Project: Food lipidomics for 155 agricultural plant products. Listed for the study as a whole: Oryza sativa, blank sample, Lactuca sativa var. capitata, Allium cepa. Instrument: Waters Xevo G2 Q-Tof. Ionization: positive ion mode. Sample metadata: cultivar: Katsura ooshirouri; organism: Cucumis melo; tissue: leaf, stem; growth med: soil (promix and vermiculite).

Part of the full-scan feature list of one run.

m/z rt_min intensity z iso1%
798.6598 6.49 3.4e2 - -
799.6429 6.49 3.4e2 - -
945.7518 6.49 3.1e2 - -
868.6823 6.50 1.0e3 1 70
147.9290 6.50 9.6e2 - -
114.0887 6.50 7.8e2 - -
392.2906 6.50 5.2e2 - -
869.6986 6.50 4.7e2 - -
647.4580 6.50 4.0e2 - -
689.5107 6.50 3.7e2 - -
713.4850 6.50 3.1e2 - -
798.6227 6.50 3.1e2 - -
747.6139 6.52 1.0e3 - -
685.6070 6.52 5.9e2 - -
521.4724 6.52 4.8e2 - -
872.7395 6.52 3.5e2 - -
955.7581 6.52 3.5e2 - -
301.2170 6.52 3.2e2 - -
908.5217 6.52 3.2e2 - -
859.7163 6.53 1.1e3 - -
646.5890 6.53 5.0e2 - -
581.4731 6.53 4.4e2 - -
829.7060 6.55 1.1e3 1 43
784.6580 6.55 7.5e2 1 48
859.7366 6.55 6.8e2 - -
957.7832 6.55 6.1e2 - -
569.4242 6.55 5.1e2 - -
712.5134 6.55 4.1e2 - -
822.6714 6.55 4.0e2 - -
810.6720 6.55 3.4e2 - -
780.6100 6.56 1.1e3 - -
773.2684 6.56 9.0e2 - -
904.5459 6.56 8.2e2 - -
774.2732 6.56 7.4e2 - -
714.5186 6.56 4.9e2 - -
183.1519 6.56 4.6e2 - -
906.7756 6.56 3.9e2 1 78
142.1276 6.56 3.2e2 - -
905.5486 6.58 1.0e3 - -
188.9593 6.58 9.8e2 - -
1460.9486 6.58 6.0e2 - -
781.6240 6.58 6.0e2 - -
772.2862 6.58 5.7e2 - -
301.2137 6.58 4.2e2 - -
772.2430 6.58 4.1e2 - -
842.6781 6.58 3.7e2 - -
855.6877 6.58 3.4e2 - -
812.6475 6.59 1.0e3 1 55
895.5469 6.59 6.1e2 1 37
125.1059 6.59 4.0e2 - -
1443.9230 6.59 3.9e2 - -
828.6595 6.59 3.2e2 - -
694.6398 6.60 1.3e3 - -
824.6847 6.60 8.3e2 - -
907.5269 6.60 6.9e2 - -
778.5373 6.60 6.5e2 - -
759.5627 6.60 5.7e2 - -
536.4221 6.60 5.0e2 - -
823.6673 6.60 4.3e2 - -
796.6287 6.60 3.4e2 - -
517.4948 6.60 1.0e3 - -
780.6235 6.60 9.2e2 - -
780.5414 6.60 8.7e2 - -
812.6779 6.60 5.4e2 - -
1055.7666 6.60 4.3e2 - -
207.1578 6.60 4.2e2 - -
671.4687 6.60 3.9e2 - -
199.1733 6.60 3.9e2 - -
589.5160 6.60 3.7e2 - -
1032.8061 6.61 8.0e2 - -
726.6970 6.61 7.2e2 - -
544.5545 6.61 6.6e2 1 46
171.1385 6.61 6.4e2 - -
139.1232 6.61 5.1e2 - -
1467.8978 6.61 3.2e2 - -
758.5758 6.61 1.1e3 - -
128.1064 6.61 7.6e2 - -
695.6452 6.61 6.0e2 - -
569.4340 6.61 4.8e2 - -
906.5615 6.61 4.5e2 - -
781.6405 6.61 4.4e2 - -
142.1209 6.61 4.2e2 - -
896.7340 6.61 3.1e2 - -
758.5635 6.62 1.5e3 1 42
814.6464 6.62 1.1e3 - -
872.7294 6.62 9.9e2 1 45
190.9577 6.62 9.0e2 - -
535.4277 6.62 7.2e2 - -
1467.9217 6.62 5.1e2 - -
1460.9705 6.62 5.1e2 - -
713.5124 6.62 4.1e2 - -
582.4756 6.62 3.1e2 - -
844.6947 6.62 3.1e2 - -
1445.9519 6.62 1.2e3 - -
894.5466 6.62 1.1e3 - -
1000.7974 6.62 7.3e2 - -
787.6046 6.62 4.6e2 - -
902.7717 6.63 6.9e2 - -
781.5525 6.63 4.8e2 - -
1077.8304 6.63 4.1e2 - -
1447.9374 6.63 3.7e2 - -
1033.7832 6.63 3.5e2 - -
1076.8052 6.63 3.3e2 - -
884.7271 6.64 7.3e2 - -
825.7002 6.64 7.2e2 - -
902.7855 6.64 7.0e2 - -
125.1099 6.64 5.3e2 - -
782.5580 6.64 5.2e2 - -
747.5867 6.64 4.9e2 - -
1052.7958 6.64 4.0e2 - -
882.6882 6.64 3.5e2 - -
545.5405 6.64 3.3e2 - -
865.6914 6.65 1.4e3 1 56
188.9545 6.65 6.9e2 - -
983.7978 6.65 4.1e2 - -
930.7689 6.65 3.7e2 - -
581.4796 6.65 3.1e2 - -
594.5705 6.66 7.6e2 - -
907.5202 6.66 7.3e2 - -
1000.8144 6.66 7.0e2 - -
544.5315 6.66 5.6e2 - -
863.7626 6.66 5.2e2 - -
429.3235 6.66 4.5e2 - -
167.0355 6.66 3.7e2 - -
279.1574 6.67 3.8e2 - -
619.5593 6.67 3.2e2 - -
903.7842 6.67 3.1e2 - -
903.7673 6.67 5.0e2 - -
1446.9178 6.67 4.2e2 - -
1467.9479 6.67 3.9e2 - -
874.7432 6.67 3.9e2 - -
785.5743 6.67 3.8e2 - -
555.4570 6.67 3.1e2 - -
757.5595 6.68 8.5e2 - -
690.5092 6.68 7.9e2 1 70
846.6902 6.68 7.5e2 1 60
921.7589 6.68 4.4e2 - -
896.7225 6.68 3.7e2 1 40
873.5125 6.68 3.2e2 - -
738.6970 6.68 6.9e2 1 64
595.5827 6.68 5.3e2 - -
708.6860 6.69 1.1e3 - -
1464.9871 6.69 7.2e2 - -
553.5444 6.69 5.7e2 - -
888.7684 6.69 5.6e2 - -
580.5643 6.69 3.2e2 - -
155.1093 6.69 7.6e2 - -
151.1210 6.69 6.6e2 - -
1465.9694 6.69 5.8e2 - -
749.6163 6.69 5.3e2 - -
885.7277 6.69 5.3e2 - -
714.5232 6.69 3.9e2 - -
693.4509 6.69 3.8e2 - -
710.6863 6.69 3.6e2 - -
712.4929 6.70 8.4e2 - -
1445.9436 6.70 5.4e2 1 88
857.6815 6.70 5.2e2 - -
338.3395 6.70 4.8e2 - -
156.1379 6.70 3.4e2 - -
568.4362 6.70 3.1e2 - -
1027.8512 6.70 3.1e2 - -
921.7414 6.71 7.4e2 1 58
544.5457 6.71 4.6e2 - -
429.3215 6.71 4.3e2 - -
887.7403 6.71 3.1e2 - -
929.6147 6.71 1.0e3 1 53
787.5844 6.71 7.0e2 - -
888.7255 6.71 5.0e2 - -
1468.9241 6.71 4.6e2 - -
171.1538 6.71 4.6e2 - -
594.5826 6.71 4.2e2 - -
569.4408 6.71 3.8e2 - -
873.5609 6.72 1.3e3 - -
553.5378 6.72 9.9e2 - -
697.6860 6.72 5.8e2 - -
170.1294 6.72 1.1e3 - -
712.4804 6.72 8.4e2 - -
886.7519 6.72 7.3e2 - -
894.5255 6.72 7.1e2 - -
780.5586 6.72 6.1e2 - -
505.5010 6.72 4.5e2 - -
895.5356 6.72 7.2e2 - -
125.1061 6.72 5.8e2 - -
594.5746 6.72 4.4e2 - -
149.0250 6.73 1.1e3 - -
757.5496 6.73 1.1e3 - -
147.9319 6.73 9.8e2 - -
861.7206 6.73 8.1e2 - -
413.8016 6.73 4.1e2 - -
882.6850 6.73 1.1e3 - -
689.4958 6.73 5.8e2 - -
921.7565 6.73 5.5e2 - -
199.1747 6.73 3.3e2 - -
695.4616 6.73 3.0e2 - -
860.7214 6.74 8.6e2 - -
912.7422 6.74 6.4e2 - -
911.7531 6.74 5.1e2 - -
778.5369 6.74 4.4e2 - -
892.5372 6.74 6.8e2 - -
1059.8437 6.74 3.8e2 - -
